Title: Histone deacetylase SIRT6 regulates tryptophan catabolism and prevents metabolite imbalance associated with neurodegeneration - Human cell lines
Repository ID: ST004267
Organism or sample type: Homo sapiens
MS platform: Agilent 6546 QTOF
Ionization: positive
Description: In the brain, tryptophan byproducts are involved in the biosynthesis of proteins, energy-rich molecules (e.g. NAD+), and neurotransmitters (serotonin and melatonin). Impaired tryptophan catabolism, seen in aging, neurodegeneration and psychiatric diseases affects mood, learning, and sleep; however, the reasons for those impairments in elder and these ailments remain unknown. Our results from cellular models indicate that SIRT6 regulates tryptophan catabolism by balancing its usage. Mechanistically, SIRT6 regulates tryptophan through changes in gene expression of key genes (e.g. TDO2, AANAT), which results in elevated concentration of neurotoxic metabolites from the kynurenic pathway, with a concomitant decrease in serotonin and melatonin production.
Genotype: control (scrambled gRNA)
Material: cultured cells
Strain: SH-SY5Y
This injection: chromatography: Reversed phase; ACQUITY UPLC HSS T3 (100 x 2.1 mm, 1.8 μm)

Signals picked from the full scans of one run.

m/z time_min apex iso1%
376.928 1.66 3.8e4 -
271.964 1.66 3.7e4 -
378.925 1.66 3.4e4 34
448.667 1.66 3.3e4 -
666.524 1.66 2.8e4 -
506.625 1.66 2.7e4 -
796.418 1.66 2.7e4 -
622.542 1.66 2.4e4 -
800.412 1.66 2.4e4 -
249.155 1.66 2.3e4 -
329.923 1.66 2.2e4 -
214.006 1.66 2.2e4 -
106.086 1.66 1.9e4 -
508.623 1.66 1.9e4 -
145.047 1.66 1.8e4 -
263.008 1.66 1.8e4 -
277.948 1.66 1.8e4 -
496.839 1.66 1.8e4 42
668.521 1.66 1.8e4 -
133.073 1.66 1.6e4 -
444.672 1.66 1.6e4 -
552.800 1.66 1.5e4 -
544.616 1.66 1.5e4 -
620.545 1.66 1.4e4 -
331.920 1.66 1.4e4 -
316.776 1.68 1.1e5 -
430.696 1.68 1.1e5 -
312.782 1.68 1.1e5 -
432.693 1.68 1.1e5 -
374.734 1.68 9.9e4 -
136.048 1.68 7.6e4 -
490.651 1.68 7.6e4 -
370.740 1.68 6.9e4 -
492.648 1.68 5.0e4 -
330.753 1.68 4.3e4 -
212.043 1.68 4.3e4 -
388.711 1.68 4.2e4 -
318.773 1.68 4.2e4 -
160.034 1.68 3.8e4 -
264.013 1.68 3.7e4 -
390.708 1.68 3.7e4 -
446.670 1.68 3.3e4 -
234.025 1.68 2.9e4 -
486.657 1.68 2.8e4 -
504.628 1.68 2.5e4 -
129.066 1.68 2.5e4 -
328.755 1.68 2.4e4 -
216.014 1.68 2.4e4 -
275.951 1.68 2.3e4 -
245.113 1.68 2.3e4 -
253.969 1.68 2.3e4 -
257.233 1.68 2.2e4 -
70.065 1.68 2.1e4 -
564.584 1.68 2.1e4 -
386.714 1.68 2.0e4 -
552.604 1.68 2.0e4 -
450.664 1.68 2.0e4 -
436.687 1.68 1.9e4 -
315.142 1.68 1.8e4 -
154.026 1.68 1.8e4 -
624.539 1.68 1.8e4 -
170.032 1.68 1.8e4 -
722.485 1.68 1.8e4 -
724.482 1.68 1.7e4 -
285.995 1.68 1.5e4 -
144.102 1.68 1.5e4 -
335.946 1.68 1.5e4 -
308.954 1.68 1.5e4 -
216.833 1.68 1.4e4 -
200.859 1.70 8.5e4 -
192.024 1.70 8.0e4 -
203.150 1.70 7.1e4 -
199.032 1.70 5.8e4 -
272.794 1.70 5.6e4 -
142.900 1.70 5.1e4 -
287.243 1.70 4.6e4 -
270.797 1.70 4.2e4 -
214.836 1.70 4.0e4 -
212.838 1.70 3.9e4 -
249.982 1.70 3.8e4 -
260.814 1.70 3.1e4 -
332.750 1.70 3.0e4 -
274.791 1.70 2.7e4 -
778.447 1.70 2.7e4 -
237.996 1.70 2.4e4 -
154.880 1.70 2.3e4 -
115.036 1.70 2.0e4 -
112.895 1.70 1.9e4 -
156.877 1.70 1.8e4 -
392.705 1.70 1.5e4 -
316.891 1.72 8.8e4 -
160.133 1.72 7.3e4 -
98.919 1.72 7.0e4 -
232.061 1.72 6.4e4 -
148.133 1.72 4.6e4 -
376.847 1.72 4.6e4 -
192.032 1.72 4.3e4 -
338.101 1.72 4.3e4 -
132.987 1.72 4.0e4 -
325.142 1.72 3.7e4 -
369.249 1.72 3.4e4 -
341.148 1.72 3.2e4 -
360.082 1.72 2.6e4 -
571.754 1.72 2.5e4 -
839.564 1.72 2.4e4 -
629.712 1.72 2.2e4 -
627.715 1.72 1.9e4 -
382.065 1.72 1.5e4 -
857.535 1.72 1.4e4 -
277.967 1.74 1.2e5 10
327.158 1.74 1.1e5 17
395.881 1.74 8.3e4 -
318.053 1.74 7.9e4 -
156.042 1.74 7.5e4 -
337.922 1.74 7.4e4 -
335.925 1.74 7.4e4 -
236.951 1.74 7.2e4 -
185.042 1.74 6.9e4 -
257.147 1.74 6.8e4 -
393.884 1.74 6.8e4 -
260.930 1.74 6.5e4 -
453.840 1.74 6.0e4 -
318.888 1.74 5.5e4 -
255.985 1.74 5.2e4 -
397.994 1.74 4.9e4 -
210.079 1.74 4.3e4 -
194.966 1.74 4.2e4 -
397.878 1.74 4.0e4 -
235.982 1.74 3.9e4 -
320.131 1.74 3.8e4 -
451.842 1.74 3.8e4 -
455.837 1.74 3.6e4 -
257.982 1.74 3.4e4 -
511.798 1.74 3.3e4 -
248.035 1.74 2.7e4 -
513.795 1.74 2.6e4 -
841.561 1.74 2.5e4 -
569.756 1.74 2.4e4 -
339.919 1.74 2.3e4 -
843.558 1.74 1.9e4 -
509.801 1.74 1.7e4 -
227.063 1.74 1.7e4 -
237.979 1.74 1.7e4 -
287.994 1.74 1.7e4 -
476.983 1.74 1.6e4 -
411.855 1.74 1.6e4 -
293.941 1.74 1.5e4 -
301.111 1.76 4.6e4 -
112.037 1.76 3.8e4 -
211.068 1.76 2.5e4 -
231.097 1.76 1.8e4 -
659.137 1.78 1.2e5 -
637.155 1.78 9.5e4 -
549.909 1.78 9.1e4 -
547.912 1.78 8.8e4 -
607.867 1.78 8.3e4 -
368.028 1.78 8.2e4 13
390.010 1.78 7.6e4 -
190.992 1.78 7.4e4 -
605.870 1.78 6.5e4 -
665.826 1.78 6.1e4 -
185.032 1.78 5.6e4 -
447.968 1.78 4.8e4 -
609.865 1.78 4.6e4 -
189.087 1.78 4.0e4 -
119.083 1.78 3.9e4 -
667.823 1.78 3.6e4 -
663.828 1.78 3.5e4 -
551.907 1.78 3.5e4 -
505.927 1.78 3.3e4 -
119.097 1.78 3.1e4 -
507.924 1.78 2.6e4 -
320.090 1.78 2.2e4 -
424.101 1.78 2.0e4 -
235.165 1.78 1.8e4 -
248.951 1.78 1.6e4 -
346.046 1.80 1.1e5 -
251.069 1.80 6.1e4 -
903.012 1.80 1.6e4 -
924.995 1.80 1.5e4 -
881.030 1.80 1.4e4 -
299.959 1.82 1.1e5 -
527.102 1.82 8.1e4 -
376.058 1.82 7.7e4 -
235.993 1.82 6.0e4 -
242.001 1.82 6.0e4 -
310.112 1.82 5.7e4 -
279.974 1.82 4.9e4 -
184.082 1.82 3.9e4 -
229.154 1.82 3.9e4 -
859.048 1.82 1.7e4 -
589.045 1.82 1.7e4 -
611.026 1.82 1.5e4 -
141.006 1.82 1.4e4 -
139.002 1.85 1.0e5 -
252.971 1.85 9.6e4 -
175.107 1.85 8.9e4 -
129.018 1.85 7.8e4 -
318.935 1.85 6.7e4 -
294.956 1.85 5.7e4 -
